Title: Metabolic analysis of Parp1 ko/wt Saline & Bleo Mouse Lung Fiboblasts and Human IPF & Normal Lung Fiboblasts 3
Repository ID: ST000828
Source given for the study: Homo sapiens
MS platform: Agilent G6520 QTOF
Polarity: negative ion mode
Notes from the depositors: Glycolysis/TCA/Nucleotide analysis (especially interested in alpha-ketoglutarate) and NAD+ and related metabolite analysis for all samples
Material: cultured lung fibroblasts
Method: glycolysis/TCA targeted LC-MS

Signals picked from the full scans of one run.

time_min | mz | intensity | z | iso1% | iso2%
6.39 | 292.071 | 5.9e3 | 1 | 9 | -
6.41 | 247.040 | 1.0e4 | - | - | -
6.44 | 316.115 | 3.5e3 | - | - | -
6.46 | 242.079 | 6.2e3 | - | - | -
6.48 | 294.069 | 2.4e3 | - | - | -
6.49 | 217.011 | 3.3e3 | - | - | -
6.53 | 204.084 | 2.1e3 | - | - | -
6.61 | 209.092 | 2.2e3 | - | - | -
6.71 | 227.200 | 1.8e3 | - | - | -
6.77 | 249.034 | 4.7e3 | - | - | -
6.79 | 148.043 | 1.0e4 | 1 | 10 | -
6.99 | 242.080 | 3.4e3 | - | - | -
7.06 | 151.053 | 2.4e3 | - | - | -
7.11 | 136.891 | 3.0e3 | - | - | -
7.12 | 157.122 | 2.3e4 | 1 | 11 | -
7.19 | 285.100 | 3.2e3 | 1 | 13 | -
7.22 | 128.034 | 1.6e3 | - | - | -
7.29 | 1040.038 | 7.9e4 | 1 | 26 | 5
7.29 | 261.057 | 7.8e3 | 1 | 19 | -
7.35 | 171.011 | 2.1e3 | - | - | -
7.44 | 176.044 | 1.7e3 | - | - | -
7.52 | 135.030 | 1.0e4 | - | - | -
7.60 | 805.984 | 1.2e5 | 1 | 17 | 3
7.60 | 997.013 | 4.1e4 | - | - | -
7.60 | 939.999 | 1.1e4 | 1 | 24 | -
7.60 | 896.016 | 7.2e3 | 1 | 19 | -
7.60 | 785.978 | 3.5e3 | - | - | -
7.60 | 691.975 | 2.8e3 | - | - | -
7.60 | 605.997 | 2.6e3 | 1 | 20 | -
7.60 | 728.995 | 2.4e3 | - | - | -
7.60 | 976.004 | 1.7e3 | - | - | -
7.64 | 143.107 | 1.9e4 | 1 | 10 | -
7.64 | 209.083 | 3.0e3 | 1 | 15 | -
7.67 | 130.054 | 4.1e3 | - | - | -
7.69 | 249.112 | 3.2e3 | - | - | -
7.69 | 173.115 | 1.9e3 | - | - | -
7.72 | 129.055 | 2.2e4 | - | - | -
7.72 | 351.032 | 1.7e3 | - | - | -
7.74 | 165.978 | 4.0e3 | - | - | -
7.74 | 172.957 | 1.9e3 | - | - | -
7.75 | 599.318 | 2.3e4 | 1 | 32 | 8
7.75 | 498.287 | 2.6e3 | - | - | -
7.77 | 207.069 | 9.6e3 | - | - | -
7.77 | 245.129 | 2.8e3 | 1 | 16 | -
7.77 | 359.082 | 1.7e3 | 1 | 22 | 52
7.79 | 323.106 | 1.8e4 | 1 | 18 | 9
7.79 | 137.024 | 1.7e3 | - | - | -
7.82 | 343.087 | 1.4e4 | 1 | 19 | 44
7.82 | 615.229 | 2.9e3 | - | - | -
7.83 | 171.102 | 3.8e3 | 1 | 13 | -
7.83 | 309.110 | 3.0e3 | - | - | -
7.85 | 329.190 | 1.1e4 | - | - | -
7.88 | 307.111 | 4.5e4 | 1 | 18 | -
7.88 | 229.135 | 3.1e3 | - | - | -
7.90 | 330.193 | 2.1e3 | - | - | -
7.92 | 619.287 | 7.1e3 | 1 | 34 | 12
7.92 | 597.302 | 3.4e3 | 1 | 32 | -
7.95 | 175.042 | 1.2e4 | - | - | -
7.95 | 370.106 | 8.0e3 | 1 | 23 | 8
7.95 | 61.988 | 3.7e3 | - | - | -
7.95 | 583.325 | 3.3e3 | - | - | -
7.97 | 129.089 | 6.5e3 | - | - | -
8.00 | 171.134 | 2.3e3 | - | - | -
8.00 | 187.128 | 2.0e3 | - | - | -
8.00 | 333.204 | 1.7e3 | - | - | -
8.02 | 414.211 | 3.2e3 | 1 | 29 | -
8.02 | 571.287 | 1.6e3 | 1 | 33 | -
8.03 | 309.112 | 2.1e3 | - | - | -
8.05 | 351.216 | 1.1e4 | 1 | 22 | 8
8.05 | 115.039 | 1.9e3 | - | - | -
8.07 | 387.192 | 6.8e3 | 1 | 19 | -
8.07 | 315.186 | 1.9e3 | - | - | -
8.07 | 187.131 | 1.9e3 | 1 | 21 | -
8.12 | 834.527 | 2.0e4 | 1 | 58 | -
8.12 | 836.542 | 1.9e4 | 1 | 51 | -
8.12 | 838.556 | 1.1e4 | - | - | -
8.12 | 389.192 | 2.5e3 | - | - | -
8.12 | 193.053 | 2.4e3 | - | - | -
8.12 | 157.085 | 1.9e3 | - | - | -
8.17 | 839.561 | 4.7e3 | 1 | 40 | -
8.20 | 810.527 | 2.3e4 | 1 | 49 | -
8.20 | 808.512 | 4.0e3 | 1 | 47 | -
8.27 | 131.070 | 1.5e4 | 1 | 9 | -
8.27 | 173.114 | 1.8e3 | - | - | -
8.28 | 115.075 | 9.5e3 | - | - | -
8.30 | 145.086 | 1.7e3 | - | - | -
8.32 | 812.541 | 1.2e4 | 1 | 45 | -
8.35 | 790.549 | 2.6e3 | 1 | 29 | -
8.37 | 171.134 | 2.0e3 | - | - | -
8.38 | 782.497 | 1.7e3 | 1 | 47 | -
8.40 | 279.080 | 1.6e3 | - | - | -
8.41 | 788.542 | 2.1e4 | 1 | 43 | -
8.41 | 786.527 | 1.7e4 | 1 | 47 | -
8.46 | 784.512 | 2.5e3 | - | - | -
8.48 | 371.058 | 2.3e3 | - | - | -
8.53 | 774.528 | 3.1e3 | 1 | 44 | 19
8.53 | 758.496 | 3.0e3 | - | - | -
8.55 | 760.512 | 1.6e4 | 1 | 44 | 16
8.55 | 278.152 | 2.6e3 | 1 | 24 | -
8.56 | 242.176 | 2.7e4 | - | - | -
8.60 | 857.974 | 2.4e3 | 1 | 23 | -
8.61 | 243.178 | 4.6e3 | 1 | 10 | -
8.63 | 732.480 | 2.6e3 | 1 | 48 | -
8.63 | 759.500 | 1.7e3 | - | - | -
8.65 | 236.092 | 1.6e3 | - | - | -
8.70 | 171.137 | 1.8e3 | - | - | -
8.71 | 193.064 | 3.8e3 | - | - | -
8.71 | 217.003 | 3.6e3 | - | - | -
8.73 | 448.305 | 3.1e3 | 1 | 33 | -
8.75 | 192.066 | 2.4e4 | - | - | -
8.78 | 284.267 | 1.6e3 | - | - | -
8.80 | 303.049 | 3.2e3 | - | - | -
8.80 | 268.075 | 2.4e3 | - | - | -
8.86 | 267.073 | 1.7e4 | - | - | -
8.88 | 325.018 | 1.9e3 | 1 | 24 | -
8.91 | 180.066 | 6.4e4 | 1 | 11 | 2
8.95 | 163.039 | 2.1e3 | - | - | -
8.96 | 172.097 | 1.7e3 | - | - | -
9.01 | 193.053 | 2.1e3 | - | - | -
9.03 | 176.039 | 7.2e3 | - | - | -
9.08 | 228.161 | 3.0e3 | - | - | -
9.24 | 249.022 | 1.7e4 | 1 | 9 | 14
9.24 | 121.030 | 4.4e3 | - | - | -
9.26 | 124.007 | 2.5e5 | - | - | -
9.26 | 501.048 | 2.8e3 | 1 | 16 | -
9.28 | 874.093 | 2.5e3 | 1 | 26 | -
9.29 | 749.078 | 4.1e3 | 1 | 21 | 30
9.31 | 126.003 | 1.2e4 | - | - | -
9.31 | 499.049 | 1.2e4 | 1 | 17 | -
9.31 | 271.003 | 3.3e3 | - | - | -
9.31 | 624.064 | 2.8e3 | 1 | 23 | 28
9.31 | 190.053 | 2.5e3 | - | - | -
9.34 | 125.009 | 8.8e3 | - | - | -
9.38 | 227.200 | 2.0e3 | - | - | -
9.44 | 178.050 | 2.4e3 | - | - | -
9.51 | 117.055 | 1.7e3 | - | - | -
9.53 | 214.145 | 1.7e3 | - | - | -
9.58 | 166.017 | 9.4e3 | 1 | 7 | 7
9.61 | 152.002 | 2.3e3 | - | - | -
9.64 | 118.050 | 3.8e4 | - | - | -
9.72 | 196.027 | 1.6e3 | - | - | -
9.76 | 74.025 | 5.6e3 | - | - | -
9.77 | 180.032 | 2.1e3 | - | - | -
9.79 | 215.024 | 2.4e3 | - | - | -
9.97 | 247.042 | 4.0e3 | - | - | -
9.97 | 109.040 | 3.7e3 | - | - | -
9.99 | 146.064 | 3.0e4 | 1 | 15 | -
9.99 | 128.036 | 1.3e4 | - | - | -
9.99 | 313.113 | 2.1e3 | - | - | -
10.01 | 127.050 | 3.7e4 | - | - | -
10.01 | 129.050 | 1.6e3 | - | - | -
10.04 | 145.061 | 4.6e5 | - | - | -
10.07 | 203.020 | 2.8e3 | - | - | -
10.07 | 984.001 | 1.6e3 | - | - | -
10.11 | 319.027 | 1.7e3 | - | - | -
10.14 | 365.134 | 1.6e3 | - | - | -
10.27 | 171.137 | 1.6e3 | - | - | -
10.34 | 959.973 | 1.7e3 | - | - | -
10.35 | 217.003 | 4.1e3 | - | - | -
10.44 | 263.054 | 1.7e3 | - | - | -
10.49 | 328.151 | 1.7e3 | - | - | -
10.49 | 218.102 | 1.7e3 | - | - | -
10.55 | 261.056 | 5.2e3 | - | - | -
10.57 | 325.017 | 2.6e3 | - | - | -
10.57 | 263.052 | 2.1e3 | - | - | -
10.59 | 247.040 | 2.2e4 | 1 | 14 | 39
10.59 | 263.054 | 2.3e3 | - | - | -
10.60 | 274.051 | 2.0e3 | - | - | -
10.60 | 183.034 | 1.9e3 | - | - | -
10.62 | 208.934 | 2.6e3 | - | - | -
10.64 | 154.061 | 4.0e4 | 1 | 9 | -
10.64 | 186.113 | 2.1e3 | - | - | -
10.65 | 202.053 | 3.3e3 | - | - | -
10.65 | 364.912 | 1.7e3 | - | - | -
10.65 | 286.932 | 1.6e3 | - | - | -
10.67 | 215.046 | 2.3e3 | - | - | -
10.69 | 298.989 | 1.9e4 | 1 | 21 | 11
10.69 | 959.981 | 2.3e3 | - | - | -
10.69 | 755.983 | 1.7e3 | - | - | -
10.70 | 148.990 | 3.7e3 | 1 | 15 | -
10.72 | 221.011 | 3.7e4 | 1 | 12 | 7
10.72 | 131.045 | 1.0e4 | - | - | -
10.72 | 293.032 | 2.8e3 | 1 | 15 | -
10.74 | 214.048 | 2.4e4 | - | - | -
10.75 | 186.045 | 3.1e3 | - | - | -
10.75 | 113.034 | 2.1e3 | - | - | -
10.77 | 187.041 | 1.3e4 | 1 | 8 | -
10.78 | 525.301 | 2.3e3 | - | - | -
10.80 | 1010.024 | 3.3e4 | 1 | 25 | -
10.83 | 524.297 | 9.0e3 | - | - | -
10.88 | 1012.031 | 1.6e3 | - | - | -
10.93 | 965.998 | 2.5e4 | - | - | -
10.93 | 137.035 | 3.6e3 | - | - | -
10.93 | 181.048 | 3.4e3 | - | - | -
10.97 | 190.070 | 4.6e3 | 1 | 13 | -
11.03 | 160.060 | 3.5e3 | - | - | -
11.03 | 199.071 | 2.2e3 | - | - | -
11.08 | 189.040 | 3.0e3 | - | - | -
11.15 | 218.103 | 9.4e4 | 1 | 12 | 2
11.17 | 254.079 | 7.6e3 | 1 | 14 | 37
11.20 | 437.211 | 2.2e3 | - | - | -
11.23 | 959.981 | 2.0e3 | - | - | -
11.30 | 128.034 | 1.5e5 | 1 | 6 | -
11.30 | 241.216 | 1.6e3 | - | - | -
11.32 | 185.993 | 1.9e3 | - | - | -
11.33 | 340.106 | 2.2e3 | 1 | 21 | -
11.50 | 146.045 | 1.3e4 | - | - | -
11.50 | 185.022 | 2.9e3 | - | - | -
11.53 | 116.035 | 1.7e3 | - | - | -
11.61 | 192.034 | 3.6e3 | - | - | -
11.63 | 217.082 | 5.5e3 | - | - | -
11.70 | 187.072 | 1.3e4 | 1 | 12 | -
11.76 | 173.057 | 1.9e3 | - | - | -
11.91 | 135.029 | 8.5e3 | 1 | 7 | -
12.09 | 232.921 | 1.6e3 | - | - | -
12.13 | 94.924 | 1.8e3 | - | - | -
12.19 | 217.003 | 4.3e3 | - | - | -
12.28 | 59.014 | 1.5e4 | - | - | -
12.28 | 116.971 | 7.4e3 | - | - | -
12.28 | 142.020 | 4.0e3 | - | - | -
12.28 | 181.008 | 1.9e3 | - | - | -
12.29 | 173.103 | 3.8e3 | - | - | -
12.29 | 387.023 | 2.8e3 | - | - | -
12.29 | 345.013 | 1.6e3 | - | - | -
12.38 | 141.016 | 7.3e4 | - | - | -
12.38 | 305.021 | 5.2e3 | - | - | -
12.38 | 280.976 | 1.6e3 | - | - | -
12.39 | 223.019 | 4.3e3 | - | - | -
12.39 | 118.969 | 3.0e3 | - | - | -
12.48 | 152.938 | 2.1e3 | - | - | -
12.54 | 92.927 | 2.4e3 | - | - | -
12.57 | 245.042 | 4.0e3 | - | - | -
12.57 | 176.983 | 3.8e3 | - | - | -
12.61 | 195.050 | 1.6e4 | - | - | -
12.62 | 246.980 | 1.7e3 | - | - | -
12.96 | 959.991 | 2.3e3 | - | - | -
13.17 | 305.022 | 1.8e3 | - | - | -
13.24 | 273.126 | 4.4e3 | 2 | 31 | -
13.24 | 151.026 | 2.5e3 | - | - | -
13.52 | 959.995 | 2.4e3 | - | - | -
13.52 | 807.988 | 2.3e3 | - | - | -
13.52 | 908.051 | 2.1e3 | - | - | -
13.52 | 261.058 | 1.8e3 | - | - | -
13.67 | 145.097 | 4.7e3 | 1 | 10 | -
13.90 | 232.924 | 3.7e3 | 1 | 17 | -
13.92 | 333.056 | 2.9e3 | - | - | -
13.93 | 333.059 | 2.9e3 | - | - | -
13.95 | 134.894 | 3.9e3 | - | - | -
14.03 | 287.051 | 2.6e3 | 1 | 17 | -
14.15 | 154.944 | 2.6e3 | - | - | -
14.23 | 286.911 | 2.2e3 | - | - | -
14.25 | 208.934 | 3.4e3 | - | - | -
14.30 | 167.020 | 1.9e3 | - | - | -
14.32 | 210.931 | 1.7e3 | - | - | -
14.40 | 261.057 | 1.6e3 | - | - | -
14.41 | 249.034 | 2.6e3 | - | - | -
14.43 | 189.988 | 2.8e3 | - | - | -
14.45 | 247.040 | 5.5e3 | - | - | -
14.45 | 154.011 | 2.3e3 | - | - | -
14.50 | 132.029 | 2.5e4 | - | - | -
14.51 | 255.159 | 3.3e3 | 1 | 21 | -
14.51 | 301.065 | 3.3e3 | - | - | -
14.63 | 540.052 | 1.3e4 | 1 | 21 | 6
14.63 | 225.986 | 3.7e3 | - | - | -
14.63 | 359.044 | 3.3e3 | - | - | -
14.63 | 720.057 | 2.4e3 | 1 | 32 | 48
14.63 | 228.048 | 1.6e3 | - | - | -
14.65 | 128.035 | 3.5e4 | 1 | 7 | -
14.65 | 204.004 | 1.3e4 | - | - | -
14.65 | 662.099 | 6.0e3 | 1 | 26 | 8
14.66 | 337.061 | 7.4e3 | - | - | -
14.66 | 102.055 | 3.6e3 | - | - | -
14.66 | 831.136 | 1.8e3 | 1 | 33 | -
14.68 | 146.045 | 3.0e5 | 1 | 6 | 1
14.68 | 315.080 | 2.6e4 | 1 | 13 | 3
14.70 | 168.027 | 1.5e4 | - | - | -
14.70 | 206.001 | 4.6e3 | - | - | -
14.76 | 959.986 | 2.4e3 | - | - | -
14.91 | 221.059 | 1.7e3 | - | - | -
15.04 | 286.910 | 2.0e3 | - | - | -
15.11 | 168.042 | 9.4e3 | - | - | -
15.13 | 218.035 | 3.1e3 | - | - | -
15.16 | 242.079 | 3.2e3 | - | - | -
15.18 | 959.995 | 1.8e3 | 1 | 27 | -
15.19 | 247.040 | 7.3e3 | - | - | -
15.26 | 903.459 | 1.6e3 | 2 | 121 | -
15.54 | 249.036 | 3.5e3 | - | - | -
15.71 | 78.959 | 3.0e3 | - | - | -
15.71 | 217.992 | 2.0e3 | - | - | -
15.72 | 197.968 | 2.3e3 | - | - | -
15.74 | 140.011 | 2.2e4 | - | - | -
15.74 | 288.119 | 9.1e3 | 1 | 19 | -
15.79 | 274.103 | 3.3e3 | - | - | -
15.82 | 261.057 | 1.8e3 | - | - | -
15.86 | 304.114 | 1.0e4 | 1 | 14 | -
16.07 | 232.924 | 4.3e3 | - | - | -
16.07 | 210.931 | 3.0e3 | - | - | -
16.07 | 286.911 | 2.8e3 | - | - | -
16.09 | 208.933 | 5.8e3 | - | - | -
16.12 | 247.040 | 6.2e3 | - | - | -
16.39 | 272.088 | 9.6e3 | 1 | 19 | -
16.39 | 143.046 | 2.5e3 | - | - | -
16.39 | 651.114 | 1.8e3 | - | - | -
16.39 | 288.066 | 1.7e3 | - | - | -
16.40 | 306.076 | 2.5e5 | 1 | 12 | 6
16.40 | 328.057 | 1.5e4 | - | - | -
16.40 | 635.140 | 5.1e3 | 1 | 26 | 17
16.42 | 344.031 | 6.1e3 | 1 | 23 | 19
16.42 | 128.034 | 3.1e3 | - | - | -
16.44 | 248.079 | 1.8e3 | - | - | -
16.49 | 194.907 | 1.7e3 | - | - | -
16.52 | 311.185 | 9.8e3 | 1 | 20 | -
16.52 | 249.036 | 2.3e3 | - | - | -
16.54 | 295.041 | 2.4e3 | - | - | -
16.57 | 286.911 | 1.8e3 | - | - | -
16.62 | 641.210 | 1.7e3 | 1 | 41 | -
16.67 | 217.082 | 2.7e3 | - | - | -
16.69 | 245.111 | 2.1e3 | - | - | -
16.70 | 328.114 | 5.2e4 | 1 | 16 | 3
16.72 | 526.163 | 1.9e4 | 1 | 30 | 11
16.72 | 305.098 | 2.2e3 | - | - | -
16.73 | 203.068 | 2.3e3 | - | - | -
16.73 | 303.084 | 1.6e3 | - | - | -
16.75 | 189.053 | 3.6e3 | - | - | -
16.78 | 231.066 | 4.0e3 | - | - | -
16.78 | 233.080 | 1.6e3 | - | - | -
16.80 | 210.028 | 7.4e3 | - | - | -
16.80 | 188.057 | 4.7e3 | - | - | -
16.80 | 261.071 | 2.8e3 | 1 | 17 | -
16.82 | 174.041 | 6.1e3 | - | - | -
16.82 | 218.067 | 3.0e3 | - | - | -
16.82 | 78.959 | 2.3e3 | - | - | -
16.82 | 256.236 | 1.6e3 | - | - | -
16.82 | 290.042 | 1.6e3 | - | - | -
16.83 | 247.042 | 3.2e3 | - | - | -
16.83 | 154.946 | 2.8e3 | - | - | -
16.85 | 307.111 | 3.0e4 | 1 | 20 | 13
16.85 | 229.134 | 6.1e3 | 1 | 16 | -
16.87 | 289.101 | 6.0e3 | 1 | 20 | -
16.87 | 211.004 | 2.2e3 | - | - | -
16.87 | 161.045 | 1.9e3 | - | - | -
16.90 | 187.096 | 2.9e3 | - | - | -
16.90 | 145.052 | 2.1e3 | - | - | -
16.90 | 333.092 | 2.0e3 | - | - | -
16.93 | 117.018 | 4.2e3 | - | - | -
16.93 | 613.138 | 2.4e3 | 1 | 29 | -
16.93 | 173.081 | 2.1e3 | - | - | -
16.97 | 147.029 | 3.5e3 | - | - | -
16.98 | 300.047 | 1.6e3 | - | - | -
17.00 | 133.013 | 6.8e4 | 1 | 5 | -
17.02 | 115.003 | 1.4e4 | 1 | 6 | -
17.02 | 71.014 | 3.3e3 | - | - | -
17.02 | 236.987 | 3.1e3 | - | - | -
17.08 | 138.979 | 2.9e3 | - | - | -
17.10 | 112.040 | 2.9e3 | - | - | -
17.10 | 286.970 | 2.1e3 | - | - | -
17.12 | 229.011 | 2.8e4 | - | - | -
17.12 | 171.006 | 7.9e3 | 1 | 8 | -
17.12 | 286.967 | 2.2e3 | - | - | -
17.13 | 138.977 | 3.9e3 | - | - | -
17.17 | 96.969 | 7.0e3 | - | - | -
17.17 | 154.951 | 2.6e3 | - | - | -
17.17 | 230.014 | 2.0e3 | - | - | -
17.18 | 265.042 | 1.9e4 | - | - | -
17.18 | 306.988 | 2.3e3 | - | - | -
17.18 | 459.030 | 2.3e3 | - | - | -
17.18 | 270.967 | 2.0e3 | - | - | -
17.18 | 495.060 | 1.6e3 | - | - | -
17.18 | 384.969 | 1.6e3 | - | - | -
17.22 | 289.031 | 5.0e3 | - | - | -
17.23 | 353.047 | 5.4e4 | 1 | 23 | 8
17.23 | 171.065 | 7.4e3 | - | - | -
17.23 | 326.978 | 5.8e3 | - | - | -
17.23 | 127.075 | 2.2e3 | - | - | -
17.25 | 363.008 | 4.3e3 | - | - | -
17.27 | 259.021 | 2.2e4 | 1 | 8 | -
17.30 | 356.988 | 4.0e3 | - | - | -
17.30 | 194.920 | 1.8e3 | - | - | -
17.31 | 174.938 | 6.3e3 | - | - | -
17.33 | 784.145 | 1.8e3 | - | - | -
17.33 | 305.039 | 1.7e3 | - | - | -
17.35 | 252.913 | 3.8e3 | - | - | -
17.36 | 606.072 | 5.4e4 | 1 | 22 | 6
17.36 | 322.043 | 6.3e3 | - | - | -
17.36 | 628.055 | 3.0e3 | 1 | 31 | -
17.36 | 302.532 | 2.6e3 | 2 | 28 | -
17.36 | 644.028 | 2.5e3 | 1 | 38 | 14
17.40 | 664.114 | 6.8e3 | 1 | 31 | 10
17.40 | 587.026 | 2.1e3 | 1 | 27 | -
17.40 | 603.002 | 1.9e3 | - | - | -
17.41 | 565.045 | 2.9e4 | 1 | 19 | 6
17.41 | 288.949 | 3.4e3 | - | - | -
17.43 | 241.144 | 3.4e3 | - | - | -
17.45 | 333.090 | 5.4e3 | 1 | 20 | -
17.45 | 425.078 | 4.7e3 | 1 | 21 | 15
17.46 | 255.113 | 5.3e3 | 1 | 21 | -
17.51 | 404.011 | 2.3e3 | 1 | 23 | 45
17.53 | 346.054 | 5.6e4 | 1 | 14 | 2
17.53 | 419.986 | 2.3e3 | 1 | 34 | -
17.56 | 404.015 | 2.5e3 | - | - | -
